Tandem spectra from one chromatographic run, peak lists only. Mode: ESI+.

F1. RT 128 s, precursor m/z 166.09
<mz_array>80.946 103.055 107.049 114.971 116.966 118.032 120.081 131.049 132.961 137.987 139.982 141.978 142.967 142.979 156.958</mz_array>
<intensity_array>3 4 2 3 6 22 100 4 4 3 8 4 17 14 5</intensity_array>

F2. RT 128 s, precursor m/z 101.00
<mz_array>82.012 82.942 83.050 83.086 84.089 89.002 90.001 98.008</mz_array>
<intensity_array>2 2 100 2 3 31 4 9</intensity_array>

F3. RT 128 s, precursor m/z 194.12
<mz_array>82.934 107.049 116.966 118.955 120.081 135.044 141.970 142.978 147.957 148.076 152.060 152.962 156.957 166.086 170.973 170.995 188.925 194.118</mz_array>
<intensity_array>8 2 2 3 34 44 45 7 3 11 2 6 4 2 57 2 2 100</intensity_array>

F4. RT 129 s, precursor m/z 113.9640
<mz_array>90.948 91.058 96.081 108.959 113.964</mz_array>
<intensity_array>100 8 3 7 57</intensity_array>

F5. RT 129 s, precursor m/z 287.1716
<mz_array>86.061 86.097 110.072 116.071 128.082 153.138 156.077 174.087 181.134 182.118 224.140 227.139 228.123 269.160 287.171</mz_array>
<intensity_array>4 6 5 5 18 5 19 100 28 6 8 53 14 9 56</intensity_array>

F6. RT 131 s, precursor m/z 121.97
<mz_array>80.946 98.956 116.966</mz_array>
<intensity_array>96 26 100</intensity_array>

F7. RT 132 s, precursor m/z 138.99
<mz_array>83.050 93.070 97.960 111.044 113.964 114.971 115.970 116.972 121.029 121.101</mz_array>
<intensity_array>3 5 13 3 3 3 100 8 25 4</intensity_array>

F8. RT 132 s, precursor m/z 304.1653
<mz_array>84.045 84.081 86.097 110.022 111.117 116.071 120.081 127.087 130.065 132.081 144.081 145.105 159.091 170.060 188.070 205.097 209.092 241.962 243.286 259.145 287.139</mz_array>
<intensity_array>3 5 9 3 16 4 5 3 9 9 11 2 29 3 100 48 2 3 2 4 4</intensity_array>

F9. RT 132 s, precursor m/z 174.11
<mz_array>86.097 128.107 132.102 146.060</mz_array>
<intensity_array>100 35 39 3</intensity_array>

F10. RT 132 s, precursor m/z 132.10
<mz_array>86.097 90.904 90.948 99.004 113.964 121.966 122.019 132.102</mz_array>
<intensity_array>100 12 6 11 23 5 24 5</intensity_array>

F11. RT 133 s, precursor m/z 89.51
<mz_array>87.005 87.506</mz_array>
<intensity_array>100 3</intensity_array>

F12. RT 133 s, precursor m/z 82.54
<mz_array>80.035</mz_array>
<intensity_array>100</intensity_array>

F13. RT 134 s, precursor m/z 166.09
<mz_array>80.946 103.054 107.049 114.971 116.966 118.032 120.081 131.049 132.961 137.987 139.982 141.978 142.967 142.979 155.977 156.958 161.070</mz_array>
<intensity_array>4 3 3 4 7 7 100 5 4 3 9 3 18 12 2 5 3</intensity_array>

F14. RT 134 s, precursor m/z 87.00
<mz_array>84.941</mz_array>
<intensity_array>100</intensity_array>

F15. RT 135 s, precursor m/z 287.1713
<mz_array>84.081 86.060 86.097 110.072 111.056 116.071 128.082 153.138 156.077 174.087 181.134 182.118 224.139 227.139 228.123 269.129 269.161 287.171</mz_array>
<intensity_array>3 5 6 4 2 4 20 4 20 100 24 6 7 51 9 4 8 56</intensity_array>

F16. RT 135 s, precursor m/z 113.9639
<mz_array>90.948 91.058 96.081 108.959 113.964</mz_array>
<intensity_array>100 10 4 6 57</intensity_array>

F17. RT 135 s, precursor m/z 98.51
<mz_array>80.946 81.070 87.005 90.948 96.010</mz_array>
<intensity_array>12 5 100 8 9</intensity_array>

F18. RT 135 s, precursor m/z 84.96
<mz_array>84.960 85.029 85.051 85.065</mz_array>
<intensity_array>100 35 3 6</intensity_array>

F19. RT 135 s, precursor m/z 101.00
<mz_array>83.050 89.002 98.008</mz_array>
<intensity_array>100 30 10</intensity_array>

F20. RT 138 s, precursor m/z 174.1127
<mz_array>86.097 128.107 132.102 146.060 174.112</mz_array>
<intensity_array>100 33 41 2 3</intensity_array>

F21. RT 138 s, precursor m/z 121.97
<mz_array>80.946 88.024 98.956 116.966</mz_array>
<intensity_array>89 2 23 100</intensity_array>

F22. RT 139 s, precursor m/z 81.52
<mz_array>81.018 81.070</mz_array>
<intensity_array>97 100</intensity_array>

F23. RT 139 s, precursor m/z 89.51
<mz_array>87.005 87.506</mz_array>
<intensity_array>100 3</intensity_array>

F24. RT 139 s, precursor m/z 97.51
<mz_array>86.007 88.953 90.948</mz_array>
<intensity_array>100 8 5</intensity_array>

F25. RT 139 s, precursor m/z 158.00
<mz_array>97.008 102.092 106.992 111.969 125.003 158.003</mz_array>
<intensity_array>31 20 93 3 100 2</intensity_array>

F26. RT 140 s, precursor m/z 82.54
<mz_array>80.035</mz_array>
<intensity_array>100</intensity_array>

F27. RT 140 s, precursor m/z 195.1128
<mz_array>89.060 95.086 107.086 121.084 121.101 123.092 138.066 149.107 163.039 163.075 176.933 177.102 177.164 195.113</mz_array>
<intensity_array>2 6 5 6 7 15 11 100 2 10 2 78 29 86</intensity_array>

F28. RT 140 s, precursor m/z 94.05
<mz_array>80.035 82.014</mz_array>
<intensity_array>31 100</intensity_array>

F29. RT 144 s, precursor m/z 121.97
<mz_array>80.946 98.956 116.966 121.966</mz_array>
<intensity_array>99 23 100 2</intensity_array>

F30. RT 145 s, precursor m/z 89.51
<mz_array>87.005 87.506</mz_array>
<intensity_array>100 2</intensity_array>

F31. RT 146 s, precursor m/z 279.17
<mz_array>86.097 120.081 129.102 148.112 149.023 166.047 166.086</mz_array>
<intensity_array>100 14 2 2 59 3 8</intensity_array>

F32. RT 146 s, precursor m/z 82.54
<mz_array>80.035</mz_array>
<intensity_array>100</intensity_array>

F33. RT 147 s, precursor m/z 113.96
<mz_array>86.061 90.948 91.002 91.058 96.081 97.065 108.959 113.964</mz_array>
<intensity_array>3 100 3 10 5 3 8 57</intensity_array>

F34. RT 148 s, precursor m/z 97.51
<mz_array>86.007 90.948</mz_array>
<intensity_array>100 8</intensity_array>

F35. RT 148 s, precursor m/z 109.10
<mz_array>81.034 81.070 86.007 91.055 109.101</mz_array>
<intensity_array>15 40 19 2 100</intensity_array>

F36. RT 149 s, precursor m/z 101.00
<mz_array>82.943 83.050 89.002 98.008</mz_array>
<intensity_array>3 100 28 9</intensity_array>

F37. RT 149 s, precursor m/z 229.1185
<mz_array>86.097 98.024 99.083 116.071 127.050 182.908 183.113 184.023 200.919 200.995</mz_array>
<intensity_array>100 28 2 17 3 3 36 3 12 3</intensity_array>

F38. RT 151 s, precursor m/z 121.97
<mz_array>80.946 98.956 116.966 121.966</mz_array>
<intensity_array>90 22 100 3</intensity_array>

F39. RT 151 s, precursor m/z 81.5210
<mz_array>81.018 81.070</mz_array>
<intensity_array>100 90</intensity_array>

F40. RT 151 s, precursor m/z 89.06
<mz_array>87.005</mz_array>
<intensity_array>100</intensity_array>

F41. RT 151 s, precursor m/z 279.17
<mz_array>86.097 120.081 132.102 149.023 166.048 166.086</mz_array>
<intensity_array>87 100 4 81 4 10</intensity_array>

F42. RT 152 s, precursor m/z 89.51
<mz_array>87.005 87.506</mz_array>
<intensity_array>100 3</intensity_array>

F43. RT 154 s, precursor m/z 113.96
<mz_array>90.948 91.058 96.081 108.958 113.964</mz_array>
<intensity_array>100 14 4 8 58</intensity_array>

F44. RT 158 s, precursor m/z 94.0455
<mz_array>80.035 82.014 88.384 91.482</mz_array>
<intensity_array>19 100 5 5</intensity_array>

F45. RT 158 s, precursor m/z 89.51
<mz_array>87.005</mz_array>
<intensity_array>100</intensity_array>

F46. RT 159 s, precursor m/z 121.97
<mz_array>80.946 98.956 116.966</mz_array>
<intensity_array>92 20 100</intensity_array>

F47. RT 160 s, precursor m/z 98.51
<mz_array>80.946 81.070 87.005 90.948 96.010</mz_array>
<intensity_array>2 5 100 11 7</intensity_array>

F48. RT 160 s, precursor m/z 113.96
<mz_array>90.948 91.002 91.058 96.081 108.959 113.964</mz_array>
<intensity_array>100 4 7 4 6 53</intensity_array>

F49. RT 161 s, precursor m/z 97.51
<mz_array>86.007 90.948</mz_array>
<intensity_array>100 8</intensity_array>

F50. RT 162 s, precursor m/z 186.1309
<mz_array>83.086 93.037 93.070 95.016 107.053 121.068 127.094 130.124 133.102 140.107 145.104 162.907 163.115 173.910</mz_array>
<intensity_array>3 34 3 5 7 4 13 5 3 3 39 14 100 3</intensity_array>

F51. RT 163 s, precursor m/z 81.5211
<mz_array>81.018 81.070</mz_array>
<intensity_array>100 78</intensity_array>

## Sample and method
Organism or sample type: Streptomyces albus
Mass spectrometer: Q Exactive
Preparation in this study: Grown on ISP2 agar for 6 days; extracted with butanol or methanol; analysed on a Q Exactive.
Extract: methanol
Medium: ISP2 agar
Time: 6 days
Strain: ATCC 21838
Data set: Streptomyces albus ATCC 21838
